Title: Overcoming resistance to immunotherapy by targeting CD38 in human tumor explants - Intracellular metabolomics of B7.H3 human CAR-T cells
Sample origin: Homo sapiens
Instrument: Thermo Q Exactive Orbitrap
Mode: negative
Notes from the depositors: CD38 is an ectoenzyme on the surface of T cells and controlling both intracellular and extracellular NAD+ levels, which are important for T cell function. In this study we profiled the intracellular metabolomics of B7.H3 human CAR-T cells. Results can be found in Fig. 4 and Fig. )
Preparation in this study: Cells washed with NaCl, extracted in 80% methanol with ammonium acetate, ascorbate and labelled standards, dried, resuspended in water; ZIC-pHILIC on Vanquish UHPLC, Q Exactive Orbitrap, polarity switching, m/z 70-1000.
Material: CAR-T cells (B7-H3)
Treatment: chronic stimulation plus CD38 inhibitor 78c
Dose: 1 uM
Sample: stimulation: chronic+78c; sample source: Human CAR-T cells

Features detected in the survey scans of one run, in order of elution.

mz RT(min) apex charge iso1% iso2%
269.014 11.83 5.8e5 - - -
468.958 11.83 5.7e5 1 25 -
251.003 11.83 2.8e5 - - -
384.066 11.83 1.9e5 - - -
494.954 11.83 1.8e5 - - -
232.993 11.83 1.6e5 - - -
157.014 11.85 8.5e5 1 8 -
262.952 11.85 4.5e5 - - -
231.014 11.85 3.8e5 - - -
340.930 11.85 3.4e5 - - -
398.967 11.85 2.7e5 - - -
235.026 11.85 2.4e5 - - -
132.030 11.85 2.0e5 - - -
267.035 11.85 1.9e5 - - -
268.017 11.85 1.6e5 - - -
204.014 11.87 6.0e5 - - -
126.019 11.87 2.5e5 - - -
166.975 11.87 1.8e5 - - -
345.057 11.89 1.3e6 1 15 -
174.004 11.89 4.5e5 - - -
301.067 11.89 3.5e5 - - -
279.035 11.89 2.2e5 - - -
102.019 11.89 1.8e5 - - -
290.953 11.91 8.6e5 - - -
321.007 11.91 5.2e5 - - -
363.068 11.91 4.7e5 - - -
229.082 11.91 3.0e5 - - -
384.937 11.91 2.7e5 - - -
158.009 11.91 2.5e5 - - -
432.984 11.91 2.2e5 - - -
277.017 11.91 2.1e5 - - -
410.985 11.91 1.7e5 - - -
138.987 11.93 1.1e6 - - -
303.999 11.93 4.9e5 - - -
614.149 11.93 4.8e5 - - -
361.021 11.93 2.7e5 - - -
400.983 11.93 2.5e5 - - -
397.983 11.93 2.4e5 - - -
245.010 11.93 2.0e5 - - -
616.151 11.93 1.9e5 - - -
306.014 11.95 1.4e6 - - -
211.971 11.95 1.0e6 - - -
308.072 11.95 8.6e5 2 19 -
212.969 11.95 6.8e5 - - -
349.915 11.95 6.7e5 - - -
128.968 11.95 6.5e5 - - -
233.010 11.95 6.0e5 - - -
263.021 11.95 5.5e5 - - -
320.006 11.95 3.6e5 - - -
149.954 11.95 3.3e5 - - -
120.976 11.95 3.2e5 - - -
639.135 11.95 2.5e5 - - -
201.968 11.95 1.9e5 - - -
424.906 11.95 1.6e5 - - -
300.913 11.97 1.4e6 1 5 -
281.960 11.97 1.4e6 - - -
221.938 11.97 1.0e6 - - -
611.146 11.97 9.6e5 1 23 -
226.931 11.97 9.5e5 - - -
202.941 11.97 7.0e5 - - -
289.000 11.97 4.5e5 - - -
236.968 11.97 4.2e5 - - -
402.925 11.97 4.0e5 1 24 -
594.924 11.97 3.6e5 - - -
588.074 11.97 2.7e5 - - -
308.953 11.97 2.3e5 - - -
277.000 11.97 2.2e5 - - -
235.972 11.97 2.2e5 - - -
232.009 11.97 1.8e5 - - -
306.570 11.97 1.7e5 - - -
144.945 11.97 1.7e5 - - -
151.051 11.97 1.6e5 - - -
264.946 11.99 1.2e6 - - -
203.983 11.99 5.5e5 - - -
454.871 11.99 3.4e5 - - -
200.952 11.99 3.4e5 - - -
244.971 11.99 3.4e5 - - -
137.991 11.99 3.1e5 - - -
238.949 11.99 2.6e5 - - -
261.005 11.99 2.6e5 - - -
400.926 11.99 2.5e5 - - -
186.969 11.99 1.9e5 - - -
427.893 11.99 1.7e5 - - -
186.965 11.99 1.6e5 - - -
312.942 12.01 1.3e6 - - -
424.919 12.01 7.8e5 1 11 12
131.998 12.01 7.3e5 - - -
88.985 12.01 7.2e5 - - -
114.984 12.01 5.4e5 - - -
251.961 12.01 3.8e5 - - -
191.965 12.01 3.6e5 - - -
322.949 12.01 2.9e5 - - -
263.949 12.01 2.8e5 - - -
88.978 12.01 2.7e5 - - -
410.933 12.01 2.6e5 - - -
126.944 12.01 2.2e5 - - -
88.997 12.01 2.1e5 - - -
178.983 12.01 2.1e5 - - -
504.943 12.01 2.1e5 - - -
88.965 12.01 1.8e5 - - -
